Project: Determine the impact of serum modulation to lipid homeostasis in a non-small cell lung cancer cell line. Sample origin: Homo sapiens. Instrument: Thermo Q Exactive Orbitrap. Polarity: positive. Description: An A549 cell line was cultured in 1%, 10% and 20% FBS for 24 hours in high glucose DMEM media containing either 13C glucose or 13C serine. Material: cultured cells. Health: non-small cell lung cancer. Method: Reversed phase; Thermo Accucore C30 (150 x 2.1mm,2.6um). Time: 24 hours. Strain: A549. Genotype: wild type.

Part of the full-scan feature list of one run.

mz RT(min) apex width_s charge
944.885 24.78 1.4e5 14 -
847.817 24.78 1.1e5 5 1
841.797 24.79 1.6e5 7 1
937.801 24.80 1.3e5 10 -
919.844 24.82 7.7e5 9 1
916.833 24.82 2.3e5 12 -
1004.863 24.83 1.2e5 8 -
918.840 24.83 1.2e5 10 -
910.821 24.85 2.6e5 9 1
952.834 24.86 2.6e5 8 1
923.857 24.86 1.3e5 17 -
913.831 24.87 1.2e5 8 1
890.818 24.88 6.4e5 9 1
903.861 24.88 3.3e5 10 -
905.867 24.89 2.3e5 10 1
899.847 24.90 4.7e5 10 1
376.395 24.90 4.5e5 6 1
898.782 24.90 2.3e5 9 1
619.615 24.91 5.8e5 6 1
904.864 24.91 1.9e5 8 -
1321.154 24.91 1.1e5 5 1
1316.198 24.92 4.5e5 5 1
980.861 24.92 2.9e5 12 -
724.651 24.92 1.4e5 7 -
722.644 24.92 1.4e5 7 -
1033.890 24.92 1.2e5 22 -
907.874 24.92 1.1e5 9 -
726.657 24.92 1.1e5 6 -
872.828 24.93 4.2e5 7 -
986.882 24.93 4.0e5 12 1
884.806 24.93 3.0e5 7 1
777.530 24.93 1.4e5 6 -
720.636 24.93 1.3e5 8 -
721.640 24.93 1.2e5 5 -
725.653 24.93 1.1e5 6 -
1377.064 24.93 1.1e5 7 1
981.859 24.94 5.9e5 8 1
877.844 24.94 5.8e5 7 1
697.591 24.94 2.5e5 6 1
991.896 24.94 2.5e5 10 1
978.847 24.94 2.2e5 8 1
887.816 24.94 2.1e5 6 1
881.857 24.94 2.1e5 9 1
723.646 24.94 1.3e5 7 -
983.870 24.95 7.8e5 12 1
873.831 24.95 7.1e5 7 1
954.847 24.95 6.2e5 8 1
864.801 24.95 5.7e5 7 1
963.876 24.95 4.6e5 9 1
872.767 24.95 1.6e5 9 1
962.813 24.95 1.6e5 8 1
836.237 24.95 1.1e5 14 -
885.872 24.95 1.1e5 6 -
852.801 24.95 1.1e5 11 -
871.824 24.96 5.5e5 8 -
967.890 24.96 3.7e5 9 1
837.801 24.97 1.6e5 15 -
971.903 24.97 1.5e5 8 -
970.899 24.97 1.3e5 9 -
936.798 24.99 1.4e5 8 1
847.815 25.00 2.0e5 6 1
834.790 25.00 1.8e5 15 1
838.785 25.02 4.9e5 8 1
841.795 25.02 3.2e5 7 1
943.882 25.02 3.0e5 8 -
851.829 25.02 2.0e5 6 1
845.808 25.02 1.5e5 6 -
702.618 25.02 1.1e5 7 -
808.776 25.04 1.5e5 15 -
811.786 25.08 1.3e5 14 1
971.873 25.10 1.1e5 14 -
985.880 25.11 6.1e5 29 -
551.483 25.11 1.1e5 37 -
1006.879 25.15 1.9e5 17 -
417.228 25.17 6.4e5 891 -
1011.896 25.17 5.0e5 15 1
945.859 25.17 2.6e5 9 -
1017.916 25.17 1.3e5 18 -
1009.889 25.18 3.9e5 17 1
938.813 25.19 3.3e5 10 1
942.888 25.19 2.5e5 20 -
947.864 25.19 2.3e5 8 1
483.459 25.19 1.1e5 38 -
946.863 25.20 1.9e5 8 -
1019.922 25.20 1.5e5 11 -
935.802 25.22 1.2e5 12 -
669.558 25.23 2.3e5 8 1
1037.911 25.25 1.9e5 20 1
995.913 25.25 1.5e5 27 1
607.547 25.25 1.1e5 11 -
923.895 25.26 6.6e5 9 1
920.824 25.26 4.0e5 7 -
638.587 25.26 2.7e5 7 1
919.821 25.26 2.2e5 9 -
606.544 25.26 1.6e5 9 -
936.802 25.26 1.5e5 11 1
925.760 25.26 1.3e5 6 1
932.785 25.26 1.2e5 6 1
909.789 25.27 5.0e5 9 1
928.771 25.27 3.6e5 7 1
928.831 25.27 3.3e5 6 1
922.830 25.27 3.0e5 8 1
1036.907 25.27 1.3e5 29 -
926.842 25.28 1.2e5 6 -
925.902 25.29 4.3e5 9 1
918.817 25.29 3.6e5 8 -
943.891 25.29 3.1e5 20 1
962.883 25.29 2.4e5 25 -
921.827 25.29 2.1e5 9 -
929.914 25.29 1.8e5 7 1
556.441 25.29 1.3e5 643 -
728.633 25.30 2.4e5 7 1
609.563 25.30 1.8e5 9 -
605.550 25.30 1.2e5 8 -
425.311 25.30 1.1e5 553 -
885.781 25.31 1.8e5 8 -
906.770 25.31 1.2e5 6 -
894.809 25.32 6.6e5 8 1
892.803 25.32 6.6e5 8 -
883.775 25.32 4.0e5 9 -
718.649 25.32 3.4e5 4 1
804.488 25.32 1.1e5 24 -
1206.332 25.32 1.1e5 37 -
886.783 25.33 1.1e6 7 1
890.797 25.33 5.4e5 9 1
902.834 25.33 2.5e5 7 1
903.900 25.34 7.4e5 8 1
1363.201 25.34 6.8e5 6 1
898.822 25.34 4.7e5 7 1
608.560 25.34 3.5e5 9 -
945.897 25.34 2.2e5 20 1
610.567 25.34 1.4e5 9 -
465.216 25.34 1.2e5 623 -
893.806 25.35 4.2e5 9 -
711.547 25.35 4.0e5 7 1
902.755 25.35 2.5e5 8 1
580.528 25.36 2.5e5 8 1
884.777 25.36 2.3e5 8 -
907.911 25.36 2.3e5 6 -
443.340 25.37 1.2e5 580 -
1389.217 25.38 3.8e5 5 1
582.544 25.38 2.3e5 7 1
484.348 25.38 1.2e5 69 -
924.269 25.38 1.1e5 71 1
864.782 25.39 1.5e5 8 -
879.891 25.40 5.8e5 6 1
870.801 25.40 2.4e5 8 1
883.904 25.40 2.1e5 8 -
865.786 25.40 1.4e5 6 -
968.903 25.40 1.2e5 18 -
866.787 25.41 2.8e5 6 1
860.768 25.41 2.7e5 7 1
874.814 25.41 2.1e5 7 1
586.336 25.41 1.1e5 108 -
875.878 25.42 1.0e6 7 1
338.181 25.42 2.2e5 924 -
857.758 25.42 2.1e5 8 1
596.222 25.42 1.5e5 827 -
885.911 25.42 1.3e5 5 -
737.563 25.43 3.3e5 8 1
910.822 25.43 2.2e5 6 1
913.834 25.43 1.7e5 6 -
958.873 25.45 1.5e5 8 -
947.875 25.55 1.5e5 18 1
770.680 25.57 1.8e5 6 1
747.605 25.58 8.5e5 7 1
1035.905 25.58 4.3e5 8 1
763.577 25.58 1.9e5 7 1
866.817 25.60 1.1e5 8 -
1032.895 25.61 1.4e5 9 1
692.634 25.62 4.0e5 8 1
918.850 25.63 1.4e5 14 -
1017.920 25.63 1.2e5 14 1
927.878 25.63 1.2e5 12 1
923.866 25.64 3.2e5 12 -
1009.891 25.65 2.1e5 18 -
921.859 25.66 4.5e5 11 -
1010.894 25.69 1.6e5 20 -
922.862 25.70 2.7e5 12 -
678.618 25.70 2.4e5 8 1
924.869 25.70 1.7e5 11 1
919.853 25.70 1.1e5 13 1
865.832 25.71 3.7e5 8 1
1014.913 25.71 1.7e5 26 1
1012.906 25.72 1.7e5 26 -
871.852 25.72 1.1e5 4 -
862.823 25.73 4.1e5 8 1
899.857 25.73 2.7e5 8 1
903.870 25.73 2.5e5 9 1
892.833 25.73 2.1e5 8 1
895.843 25.74 7.0e5 8 1
1013.909 25.74 2.5e5 26 -
912.837 25.74 1.8e5 6 1
907.884 25.74 1.6e5 8 1
915.846 25.74 1.3e5 6 1
240.232 25.75 1.1e5 568 -
1011.901 25.76 2.8e5 25 -
652.602 25.80 2.2e5 8 1
1277.260 25.80 1.2e5 6 1
840.820 25.81 2.8e5 9 1
869.827 25.81 2.0e5 7 1
849.850 25.81 1.6e5 8 1
867.819 25.81 1.4e5 8 -
668.635 25.81 1.1e5 3 -
1270.216 25.82 6.4e5 6 1
843.830 25.82 1.9e5 8 1
836.806 25.83 5.3e5 8 1
879.860 25.83 1.5e5 6 1
1275.170 25.83 1.1e5 5 1
839.817 25.84 4.8e5 9 -
845.837 25.84 2.3e5 9 1
866.816 25.84 2.1e5 8 -
875.846 25.84 1.3e5 6 1
1269.191 25.84 1.2e5 5 -
648.630 25.84 1.1e5 8 -
645.558 25.85 8.6e5 8 1
1268.127 25.85 3.0e5 5 1
851.857 25.85 1.2e5 9 -
661.532 25.85 1.1e5 8 -
644.616 25.86 1.6e5 8 1
1038.923 25.89 2.5e5 8 1
1289.186 25.90 9.8e5 6 1
1294.142 25.91 2.0e5 7 1
694.650 25.92 2.3e5 5 1
963.896 25.94 6.2e5 15 -
1315.202 25.94 5.8e5 6 1
687.547 25.94 2.3e5 7 1
810.790 25.94 2.1e5 6 1
813.800 25.94 1.7e5 8 1
825.839 25.94 1.2e5 6 -
1348.261 25.95 3.2e5 6 1
1322.244 25.95 2.2e5 6 1
821.827 25.95 1.4e5 8 1
1320.157 25.95 1.2e5 6 1
972.926 25.95 1.1e5 19 1
704.632 25.96 6.0e5 8 1
967.909 25.96 2.2e5 17 1
966.906 25.96 2.1e5 18 -
960.885 25.96 1.7e5 16 -
961.889 25.97 6.6e5 15 1
958.879 25.97 3.3e5 13 -
965.903 25.99 3.9e5 16 -
964.900 25.99 3.5e5 16 -
969.916 25.99 1.6e5 19 1
1341.216 26.00 1.8e5 6 1
1374.276 26.00 1.4e5 6 1
1296.230 26.00 1.2e5 13 1
697.589 26.02 5.0e5 15 1
614.587 26.03 4.0e5 8 1
948.917 26.03 2.0e5 12 -
941.832 26.03 1.2e5 12 -
949.921 26.04 2.6e5 13 1
1065.942 26.04 1.7e5 8 1
619.542 26.04 1.1e5 8 -
941.894 26.05 6.0e5 12 1
971.923 26.05 1.4e5 17 -
1063.935 26.05 1.1e5 12 -
932.864 26.06 5.4e5 12 1
730.648 26.06 3.4e5 8 1
945.907 26.07 5.6e5 12 1
1369.241 26.07 1.3e5 9 -
940.829 26.08 1.9e5 12 -
942.836 26.08 1.5e5 12 1
1064.938 26.08 1.1e5 10 -
987.904 26.09 2.3e5 17 -
739.578 26.10 1.7e5 7 -
746.681 26.10 1.5e5 6 1
1367.234 26.10 1.1e5 12 1
723.604 26.11 7.1e5 8 1
991.918 26.12 1.5e5 19 1
984.895 26.12 1.2e5 15 -
921.899 26.14 1.1e6 8 1
694.640 26.14 1.0e6 15 1
925.912 26.14 4.6e5 9 1
914.814 26.14 3.1e5 8 1
929.925 26.14 2.1e5 10 1
1393.250 26.14 1.1e5 8 -
906.849 26.15 8.5e5 7 1
922.841 26.15 1.8e5 8 1
918.828 26.15 1.5e5 8 1
926.853 26.15 1.2e5 10 1
883.843 26.23 1.0e6 7 1
891.870 26.23 8.9e5 7 1
899.897 26.23 4.4e5 8 1
888.799 26.23 1.1e5 8 1
889.863 26.24 7.6e5 7 1
895.883 26.24 6.9e5 7 1
903.910 26.24 3.0e5 7 1
885.788 26.24 1.4e5 6 1
907.923 26.24 1.4e5 8 1
887.857 26.25 5.6e5 8 1
896.825 26.25 1.1e5 7 -
749.682 26.26 1.4e5 12 -
659.574 26.33 2.7e5 7 1
749.620 26.34 1.8e5 13 -
1291.201 26.34 1.1e5 6 1
655.622 26.36 8.9e5 8 1
751.627 26.36 1.6e5 14 -
975.905 26.36 1.4e5 13 -
977.912 26.36 1.6e5 9 1
341.305 26.36 1.1e5 519 -
1063.936 26.38 3.8e5 8 1
680.633 26.39 3.5e5 8 1
1067.949 26.39 3.1e5 7 1
1060.925 26.40 1.8e5 8 1
789.853 26.40 1.2e5 6 1
949.889 26.42 1.9e5 11 1
774.694 26.43 1.1e6 7 1
775.636 26.44 2.4e5 7 1
1043.945 26.44 1.8e5 10 1
779.649 26.44 1.2e5 7 -
1047.954 26.45 1.4e5 8 1
706.649 26.46 3.7e5 7 1
269.069 26.46 1.1e5 554 -
628.602 26.54 2.0e5 8 1
923.874 26.56 1.1e5 12 1
1037.921 26.63 3.2e5 9 1
1041.937 26.63 2.6e5 14 1
867.848 26.68 2.2e5 8 1
864.838 26.69 2.1e5 8 1
1066.954 26.69 1.5e5 8 -
1011.905 26.70 1.3e5 8 -
680.632 26.73 3.0e5 8 1
988.915 26.75 2.3e5 11 -
1333.323 26.76 1.7e5 5 1
989.920 26.77 8.1e5 10 1
986.910 26.77 3.4e5 12 -
841.832 26.77 1.8e5 9 -
1331.232 26.78 2.4e5 5 1
1293.218 26.78 1.9e5 6 1
849.859 26.78 1.5e5 6 1
847.851 26.78 1.3e5 5 -
993.934 26.79 5.0e5 12 1
629.195 26.79 3.0e5 865 -
967.918 26.80 8.0e5 9 -
674.653 26.80 3.6e5 8 -
696.665 26.80 3.1e5 5 1
987.913 26.80 2.5e5 10 -
838.821 26.80 1.8e5 7 1
1341.166 26.80 1.8e5 7 -
997.947 26.80 1.8e5 19 1
1331.275 26.80 1.8e5 7 1
690.565 26.80 1.5e5 9 -
842.835 26.80 1.5e5 5 1
909.260 26.80 1.5e5 97 1
970.928 26.81 4.6e5 9 -
676.660 26.81 3.5e5 7 1
1329.267 26.81 2.1e5 6 -
1349.268 26.81 2.1e5 7 1
243.210 26.81 1.3e5 8 -
257.226 26.81 1.3e5 10 -
1331.080 26.81 1.2e5 11 1
963.905 26.82 9.4e5 10 1
975.945 26.82 4.5e5 8 1
979.959 26.82 1.7e5 9 1
988.943 26.82 1.7e5 9 -
287.273 26.82 1.2e5 6 -
1001.960 26.82 1.2e5 17 1
971.931 26.83 5.5e5 9 1
968.921 26.83 5.0e5 9 -
960.895 26.83 3.9e5 11 1
689.562 26.83 2.8e5 10 -
1340.162 26.83 1.9e5 6 -
680.672 26.83 1.6e5 10 1
1302.206 26.83 1.6e5 6 1
1342.166 26.83 1.3e5 8 -
1029.837 26.83 1.1e5 9 1
969.925 26.84 5.7e5 10 -
1330.269 26.84 2.1e5 7 -
675.657 26.84 1.7e5 6 -
1345.248 26.86 4.9e5 6 1
1093.974 26.87 1.4e5 9 -
1019.948 26.87 1.4e5 20 1
550.629 26.87 1.3e5 568 -
1328.265 26.88 1.1e5 3 -
1371.265 26.89 1.3e5 9 1
1015.935 26.91 2.0e5 17 -
1017.940 26.91 1.8e5 16 1
953.943 26.92 1.6e5 17 -
1373.272 26.93 1.6e5 7 -
725.620 26.93 1.4e5 6 -
949.930 26.95 2.6e5 17 -
945.916 26.97 3.2e5 18 -
947.923 26.97 3.1e5 17 -
938.892 26.98 3.1e5 16 -
934.880 26.98 1.8e5 16 1
955.950 26.98 1.1e5 21 1
939.896 26.99 5.1e5 16 1
942.906 26.99 2.5e5 18 -
951.937 26.99 1.9e5 19 1
1013.925 26.99 1.1e5 17 1
682.649 27.00 2.2e5 8 1
950.933 27.00 1.5e5 18 -
1293.218 27.01 5.8e5 8 1
941.903 27.01 3.5e5 19 -
943.910 27.01 3.2e5 17 1
946.920 27.01 2.2e5 19 -
936.887 27.01 1.4e5 16 -
948.926 27.02 1.9e5 19 -
937.890 27.03 4.6e5 16 -
